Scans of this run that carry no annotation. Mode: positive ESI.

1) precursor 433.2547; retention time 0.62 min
mz,intensity
123.1440,64
125.1205,53
127.1511,90
138.1390,57
149.1287,86
209.0626,98
211.0794,78
221.1155,76
267.2588,55
275.2743,94
289.2276,312
291.1976,80
293.2180,112
313.1863,61
321.0062,606
323.0068,167
329.1531,79
333.2110,66
335.2337,58
338.1133,53
342.9002,70
345.2318,171
351.0685,56
359.2219,55
373.0948,265
374.0593,87
375.1012,256
389.1206,188
391.2050,153
397.3008,59
398.3122,108
401.2069,85
405.4982,86
413.9561,68
415.1259,928
416.2537,999

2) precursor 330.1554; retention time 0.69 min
mz,intensity
138.1681,29
139.1113,23
142.9886,26
165.0285,19
167.1959,37
169.1467,102
174.1144,40
186.1625,203
187.1649,21
207.1336,131
211.0732,20
225.2122,37
239.1718,22
245.1458,81
248.3071,22
252.1364,19
253.0674,111
254.1079,40
256.2267,78
257.2227,20
258.1006,33
267.1687,78
268.1430,26
269.2726,47
270.2712,123
271.0617,41
272.2099,92
273.1400,24
285.1924,70
288.1817,36
288.9637,38
295.1854,147
302.2667,21
303.8645,36
312.1266,296
313.2501,999

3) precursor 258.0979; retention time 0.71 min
mz,intensity
124.1497,16
139.0283,20
153.0863,36
166.1110,23
183.1797,13
190.0997,14
191.1686,22
195.1566,18
196.2483,14
198.1938,26
198.9571,22
199.9827,33
200.8354,17
212.0923,29
213.1667,39
214.2109,20
222.1821,40
223.1752,83
240.1256,294
241.1273,999

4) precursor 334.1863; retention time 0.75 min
mz,intensity
79.0425,66
97.0990,379
99.1387,142
101.0380,289
109.0309,231
113.0232,298
115.1417,129
123.0826,156
125.1146,142
127.1066,78
131.0777,111
139.0567,59
141.0710,52
149.0999,250
153.1516,68
155.0671,121
157.0957,165
167.2181,162
169.0106,298
171.0624,294
173.0830,57
187.1839,49
204.2368,126
216.7547,47
221.1418,52
227.1780,50
229.2133,51
249.0891,60
257.1858,85
261.0282,46
273.9626,72
275.0637,64
299.1758,226
315.6658,89
316.3526,296
317.1511,999

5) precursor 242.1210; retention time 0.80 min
mz,intensity
81.1078,165
123.1146,33
124.9622,48
155.1756,17
156.1051,93
156.9648,39
159.0529,14
160.1478,23
169.0630,73
182.1373,195
183.0139,148
185.1670,34
194.8768,144
196.1850,229
197.9623,200
200.1702,32
200.9473,51
207.2285,253
210.0121,53
212.8099,55
214.1853,220
215.1945,75
224.1071,594
225.1351,999
242.1189,437

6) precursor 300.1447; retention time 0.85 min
mz,intensity
110.0095,23
123.1601,69
168.2054,51
172.9454,21
180.2047,21
182.2288,23
195.1861,48
210.1108,27
212.1679,33
223.1356,67
225.0956,46
237.1722,78
238.1053,37
240.1584,39
241.3060,85
254.2689,69
256.2112,24
258.2418,51
282.0598,416
283.1167,999

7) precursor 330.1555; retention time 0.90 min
mz,intensity
123.1084,41
135.0988,30
138.1420,39
169.2200,72
182.1344,32
185.0879,33
186.1256,208
187.1311,35
189.1773,34
195.2011,36
198.1200,32
203.1844,48
207.1370,184
242.1756,45
248.9890,28
252.0439,63
253.1582,140
255.2271,45
256.2121,62
258.1019,68
267.0696,100
268.0712,31
270.2889,85
271.0129,35
272.0816,76
284.2831,44
284.9825,49
287.1861,39
288.1076,35
295.2249,114
301.0267,34
311.2242,31
312.2348,335
313.1892,999
314.2302,55
322.2538,28

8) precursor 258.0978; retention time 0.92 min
mz,intensity
97.1009,19
113.1354,36
125.0715,11
129.0613,19
159.0849,20
166.0976,20
167.1367,14
170.8233,20
172.1663,17
172.8707,13
181.0680,12
187.2293,32
195.1642,35
198.1508,37
199.1394,18
200.0452,27
201.1706,26
213.2061,82
216.0415,28
216.9927,62
222.0435,39
223.1444,118
230.0521,42
230.9753,33
241.1301,999
258.0944,492

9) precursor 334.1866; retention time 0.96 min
mz,intensity
95.0562,41
97.0902,299
99.1135,157
101.1230,230
109.0711,178
113.1027,155
115.0934,172
123.1234,101
125.1318,37
131.0230,33
141.1617,95
143.0756,33
149.1349,209
153.0831,56
157.1116,114
167.1097,158
169.1283,216
171.0410,229
173.1418,50
187.0821,63
204.1324,89
235.1508,40
249.0599,57
257.0908,108
260.2458,46
267.0653,58
271.1057,109
274.1189,51
275.1249,72
276.9554,52
283.0737,38
288.9947,37
291.0752,47
298.9619,307
302.0774,57
317.0747,999

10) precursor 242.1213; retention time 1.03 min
mz,intensity
88.1107,24
99.9934,52
114.9520,44
118.9994,150
127.0776,42
130.0271,63
142.0691,87
152.1732,52
168.2197,136
170.0903,45
171.9096,93
179.1276,65
182.1042,436
183.0270,126
194.1052,16
198.9814,34
200.1279,289
200.8322,62
211.1293,66
214.2151,131
224.2039,999
225.2276,266

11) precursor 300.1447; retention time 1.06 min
mz,intensity
143.0593,22
159.1777,23
168.1868,55
194.1236,22
199.1884,18
212.1465,23
215.0579,56
226.2030,47
237.2899,38
239.2086,32
240.1312,118
241.0952,33
242.1423,62
243.1095,25
250.2695,30
252.2944,19
254.1666,44
255.1636,43
256.1121,35
257.0264,17
259.0769,69
268.3046,31
269.2387,17
270.0545,18
272.1794,46
277.1286,18
282.1219,358
283.1760,999

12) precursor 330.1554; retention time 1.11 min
mz,intensity
73.0897,9
125.1265,12
128.9932,10
137.1404,22
148.0213,13
156.9952,10
165.0596,11
169.2007,40
181.1176,10
186.1683,46
207.1350,28
222.0655,11
227.2232,10
238.2699,26
239.1128,11
244.8980,17
249.1512,16
251.0810,19
253.0964,44
254.0058,17
255.2439,22
256.0316,54
258.1460,10
261.1149,17
267.1187,16
268.1391,17
270.1870,43
271.0845,38
272.2748,37
284.2662,24
295.2237,35
302.0880,15
303.1694,10
312.3076,132
313.1785,423
330.1597,999

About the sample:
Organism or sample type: Homo sapiens
Acquired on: LTQ Velos ETD
Sample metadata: clinical group: reference population (no known metabolic disease); material: cerebrospinal fluid; method: lipidomics LC-MS/MS positive mode
Data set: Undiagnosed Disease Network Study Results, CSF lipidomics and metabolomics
